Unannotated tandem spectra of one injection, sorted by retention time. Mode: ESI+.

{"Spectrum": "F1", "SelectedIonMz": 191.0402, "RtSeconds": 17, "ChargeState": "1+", "masses": [62.982,132.987,134.019,173.030,174.014,174.033,174.998,191.040], "heights": [6,1,1,23,1,1,1,100]}

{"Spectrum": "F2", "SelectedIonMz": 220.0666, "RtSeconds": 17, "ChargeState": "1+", "masses": [62.983,80.948,86.994,87.978,104.993,159.050,162.050,177.061,203.039,220.067], "heights": [13,10,6,18,19,70,15,100,14,59]}

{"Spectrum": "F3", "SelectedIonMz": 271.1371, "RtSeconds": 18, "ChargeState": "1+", "masses": [62.982,80.948,82.945,96.922,135.003,136.006,140.068,160.034,212.975,214.006], "heights": [3,13,3,10,100,3,11,4,4,51]}

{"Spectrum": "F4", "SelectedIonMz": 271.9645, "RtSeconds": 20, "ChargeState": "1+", "masses": [62.983,80.948,82.946,96.922,212.975,212.999,214.006,215.009,234.982,271.964], "heights": [6,42,21,6,6,9,100,4,10,10]}

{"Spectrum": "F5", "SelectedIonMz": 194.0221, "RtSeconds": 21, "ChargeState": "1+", "masses": [58.066,80.948,82.945,132.987,135.003,135.044,136.006,170.914,188.925,194.022], "heights": [4,2,3,2,27,14,2,2,5,100]}

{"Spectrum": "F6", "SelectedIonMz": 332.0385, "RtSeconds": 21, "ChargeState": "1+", "masses": [62.982,143.031,164.919,164.930,169.986,191.040,211.069,211.105,211.996,332.039], "heights": [6,6,19,4,7,6,7,20,100,15]}

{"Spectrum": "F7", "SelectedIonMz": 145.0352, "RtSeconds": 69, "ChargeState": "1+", "masses": [84.960,97.008,104.009,118.065,121.966,122.019,145.035], "heights": [7,7,3,11,5,100,4]}

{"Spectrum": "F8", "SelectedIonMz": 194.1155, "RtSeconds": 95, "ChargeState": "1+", "masses": [58.066,84.960,107.050,111.969,135.044,136.048,188.924,194.117], "heights": [12,2,1,1,32,2,1,100]}

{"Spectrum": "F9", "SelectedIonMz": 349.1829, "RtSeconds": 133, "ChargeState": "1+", "masses": [70.066,157.097,185.091,344.081,349.183], "heights": [18,10,12,8,100]}

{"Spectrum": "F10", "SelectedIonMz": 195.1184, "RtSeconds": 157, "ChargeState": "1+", "masses": [58.066,72.938,84.960,107.049,113.964,131.974,135.044,136.047,144.140,195.119], "heights": [15,6,9,3,26,19,43,9,2,100]}

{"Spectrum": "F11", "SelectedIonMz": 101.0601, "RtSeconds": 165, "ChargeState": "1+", "masses": [56.966,59.050,59.931,72.938,79.019,89.002,90.948,97.008,101.060], "heights": [3,100,6,14,2,2,7,15,45]}

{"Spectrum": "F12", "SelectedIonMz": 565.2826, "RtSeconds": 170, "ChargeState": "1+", "masses": [59.990,86.097,262.073,354.011,403.837,528.772,565.284], "heights": [3,13,5,4,5,6,100]}

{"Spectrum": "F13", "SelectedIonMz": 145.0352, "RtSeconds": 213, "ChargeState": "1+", "masses": [57.071,62.930,84.960,97.008,102.092,102.971,121.966,122.019,140.030,145.036], "heights": [2,3,9,8,2,2,17,100,2,4]}

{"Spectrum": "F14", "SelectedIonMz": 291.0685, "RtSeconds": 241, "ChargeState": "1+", "masses": [84.864,193.100,211.112,212.115,291.069], "heights": [5,6,100,8,16]}

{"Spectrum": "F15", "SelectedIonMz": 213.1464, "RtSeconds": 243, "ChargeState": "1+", "masses": [84.960,88.076,93.071,131.930,145.042,149.133,149.941,213.146], "heights": [9,6,6,11,5,5,31,100]}

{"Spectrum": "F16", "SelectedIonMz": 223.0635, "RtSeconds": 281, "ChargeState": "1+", "masses": [51.050,56.966,84.960,176.981,199.996,200.014,219.090,223.064], "heights": [9,12,26,22,32,14,23,100]}

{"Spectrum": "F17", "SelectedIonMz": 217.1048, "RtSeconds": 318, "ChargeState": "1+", "masses": [57.030,70.066,80.949,85.114,153.938,157.027,193.888,217.104], "heights": [5,6,10,5,7,20,7,100]}

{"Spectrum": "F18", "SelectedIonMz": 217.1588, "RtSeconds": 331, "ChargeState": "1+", "masses": [70.066,80.948,82.909,95.086,114.126,133.102,199.149,217.159], "heights": [19,21,15,17,14,28,19,100]}

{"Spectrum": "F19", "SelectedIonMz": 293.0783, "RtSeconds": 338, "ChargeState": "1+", "masses": [58.912,67.941,98.135,109.086,272.091,293.078], "heights": [3,3,3,3,3,100]}

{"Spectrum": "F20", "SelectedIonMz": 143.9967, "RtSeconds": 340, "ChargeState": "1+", "masses": [62.930,79.018,84.960,88.024,97.008,102.971,103.956,120.965,121.966,122.019], "heights": [9,26,48,24,9,12,8,7,80,100]}

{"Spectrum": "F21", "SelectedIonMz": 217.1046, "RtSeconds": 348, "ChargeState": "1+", "masses": [59.973,76.959,80.948,157.026,173.134,217.105], "heights": [6,7,12,16,11,100]}

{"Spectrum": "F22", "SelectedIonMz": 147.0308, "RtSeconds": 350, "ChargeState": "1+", "masses": [64.928,97.008,105.954,122.019,123.965,124.015,130.029,142.025,147.031], "heights": [10,6,4,9,70,100,10,16,5]}

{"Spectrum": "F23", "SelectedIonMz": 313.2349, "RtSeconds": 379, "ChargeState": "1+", "masses": [50.951,60.022,84.960,115.124,132.126,174.900,192.911,248.900,266.911,313.234], "heights": [5,6,12,6,7,7,13,24,12,100]}

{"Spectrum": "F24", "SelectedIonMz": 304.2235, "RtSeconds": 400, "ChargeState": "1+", "masses": [50.983,52.027,67.980,90.977,91.055,109.940,118.090,177.880,287.930,304.224], "heights": [3,4,4,11,6,4,4,5,5,100]}

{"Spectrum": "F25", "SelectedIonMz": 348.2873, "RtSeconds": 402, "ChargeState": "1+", "masses": [102.035,179.934,348.288], "heights": [5,6,100]}

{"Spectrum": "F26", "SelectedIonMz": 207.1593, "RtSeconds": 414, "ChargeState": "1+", "masses": [81.019,84.960,94.027,108.043,115.964,133.975,136.073,143.997,156.990,184.001], "heights": [66,23,77,8,100,42,9,9,10,19]}

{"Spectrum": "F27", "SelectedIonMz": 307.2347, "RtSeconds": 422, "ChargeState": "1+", "masses": [139.146,162.189,198.945,301.028,307.236], "heights": [1,1,1,1,100]}

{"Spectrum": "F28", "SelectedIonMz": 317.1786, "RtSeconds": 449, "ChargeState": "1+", "masses": [56.966,73.954,150.882,312.161,317.179], "heights": [7,4,4,4,100]}

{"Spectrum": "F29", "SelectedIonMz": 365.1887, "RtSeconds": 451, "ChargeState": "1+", "masses": [279.105,281.120,283.136,297.115,299.131,301.146,319.157,320.159,324.163,337.167], "heights": [15,25,9,9,25,100,92,8,9,10]}

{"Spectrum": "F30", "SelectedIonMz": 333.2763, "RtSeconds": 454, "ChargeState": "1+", "masses": [61.921,74.927,101.971,118.143,152.928,156.080,161.913,289.121,317.949,333.277], "heights": [8,6,7,7,8,7,7,8,7,100]}

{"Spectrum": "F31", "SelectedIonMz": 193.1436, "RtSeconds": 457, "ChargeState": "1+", "masses": [58.066,77.883,81.019,94.027,108.042,111.969,129.979,135.044,152.996], "heights": [28,6,47,58,11,26,24,100,7]}

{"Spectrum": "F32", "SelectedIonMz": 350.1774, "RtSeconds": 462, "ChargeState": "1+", "masses": [243.070,305.117,307.135,308.140,309.150,310.153,325.146,327.162,328.164,350.176], "heights": [5,6,40,6,65,6,13,100,8,7]}

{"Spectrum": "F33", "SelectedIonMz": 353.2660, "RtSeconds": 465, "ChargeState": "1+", "masses": [58.994,93.037,95.016,117.073,131.090,230.140,308.105,331.302,353.266], "heights": [3,4,11,5,4,7,4,5,100]}

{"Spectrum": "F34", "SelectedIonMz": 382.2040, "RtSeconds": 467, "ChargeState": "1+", "masses": [72.938,89.964,90.948,128.964,131.974,172.006,352.193,354.209,355.212,382.204], "heights": [9,10,7,9,5,7,18,100,12,14]}

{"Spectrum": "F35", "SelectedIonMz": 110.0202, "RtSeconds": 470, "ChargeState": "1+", "masses": [72.938,77.999,86.007,87.005,88.005,90.948,96.010,97.010], "heights": [4,5,3,100,8,3,14,7]}

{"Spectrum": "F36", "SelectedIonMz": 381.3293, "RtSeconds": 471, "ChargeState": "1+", "masses": [79.006,129.048,135.018,145.043,183.803,354.209,381.329], "heights": [5,17,5,22,6,8,100]}

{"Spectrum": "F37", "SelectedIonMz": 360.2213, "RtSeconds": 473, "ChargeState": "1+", "masses": [70.934,124.084,141.842,173.906,270.241,319.194,320.196,337.205,338.208,360.222], "heights": [3,3,3,3,3,66,7,100,11,5]}

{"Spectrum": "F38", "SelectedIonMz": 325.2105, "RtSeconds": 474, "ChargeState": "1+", "masses": [120.953,283.283,315.886,325.211], "heights": [3,7,3,100]}

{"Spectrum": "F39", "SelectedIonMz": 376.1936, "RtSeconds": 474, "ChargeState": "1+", "masses": [255.069,331.136,333.151,334.164,335.167,336.169,351.163,353.175,376.191], "heights": [2,6,17,4,100,12,3,3,5]}

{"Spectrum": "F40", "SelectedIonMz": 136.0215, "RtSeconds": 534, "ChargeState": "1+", "masses": [95.061,109.076,136.022], "heights": [7,14,100]}

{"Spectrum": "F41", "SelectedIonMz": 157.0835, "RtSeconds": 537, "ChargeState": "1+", "masses": [57.071,74.938,74.984,92.949,102.092,115.964,133.975,157.084], "heights": [7,40,5,11,15,100,43,14]}

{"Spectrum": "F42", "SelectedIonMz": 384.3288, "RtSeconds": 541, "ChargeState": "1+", "masses": [80.948,92.053,368.231,384.329], "heights": [6,10,5,100]}

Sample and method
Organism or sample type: Rattus norvegicus
Mass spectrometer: Q Exactive
Strain: Sprague Dawley
Extract: methanol-water methanol-water (4:1)
Latitude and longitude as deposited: 42.06 N, 87.67 W
Material: blood plasma
Method: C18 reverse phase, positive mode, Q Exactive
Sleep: sleep deprivation
Treatment: control diet
Time: time point 4
Data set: ONR Primary - Stool and Plasma
Keywords: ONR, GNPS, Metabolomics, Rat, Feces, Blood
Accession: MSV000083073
